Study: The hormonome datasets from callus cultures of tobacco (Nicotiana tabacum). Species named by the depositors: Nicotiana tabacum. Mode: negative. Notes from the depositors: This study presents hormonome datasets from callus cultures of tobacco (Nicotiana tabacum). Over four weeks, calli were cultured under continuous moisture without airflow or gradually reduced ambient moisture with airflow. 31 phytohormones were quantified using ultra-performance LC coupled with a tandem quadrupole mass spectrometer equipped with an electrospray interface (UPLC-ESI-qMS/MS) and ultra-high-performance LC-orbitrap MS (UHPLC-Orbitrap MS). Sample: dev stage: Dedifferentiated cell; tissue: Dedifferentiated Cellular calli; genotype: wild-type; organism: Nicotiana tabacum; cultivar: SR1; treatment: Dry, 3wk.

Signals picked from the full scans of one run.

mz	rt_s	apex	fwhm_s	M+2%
269.082	860	2.2e3	8	-
269.248	863	1.2e3	2	-
263.006	864	2.0e4	6	-
269.077	865	3.0e3	4	-
269.006	865	1.3e3	4	-
268.999	866	1.8e3	4	-
262.994	866	7.6e2	3	-
269.067	868	2.4e3	5	-
263.140	869	1.9e3	9	-
269.082	869	2.1e3	3	-
209.155	872	9.2e2	2	-
209.014	874	1.2e3	5	-
209.101	875	9.8e2	4	-
214.117	876	1.0e5	6	-
209.101	877	8.0e2	3	-
209.020	878	7.3e2	2	-
214.145	881	4.0e5	7	-
214.088	882	2.3e3	5	-
214.051	883	9.2e2	4	-
208.940	883	1.5e3	3	-
209.155	884	1.4e3	3	-
209.067	885	1.1e4	149	-
208.985	885	1.7e3	12	-
214.072	890	1.1e3	2	-
214.063	890	1.0e3	2	-
214.150	891	4.8e3	6	-
209.155	891	1.8e3	13	-
209.102	893	9.5e3	8	-
214.080	893	1.0e3	2	-
214.088	894	1.0e3	3	-
214.036	894	8.8e2	2	-
214.109	896	2.1e4	8	-
209.013	897	1.5e3	6	-
208.985	898	1.4e3	7	-
214.003	900	1.9e3	10	-
214.080	900	8.9e2	3	-
208.940	901	1.8e3	9	-
214.063	901	1.5e3	2	-
209.082	904	5.6e4	10	-
209.056	906	1.9e3	9	-
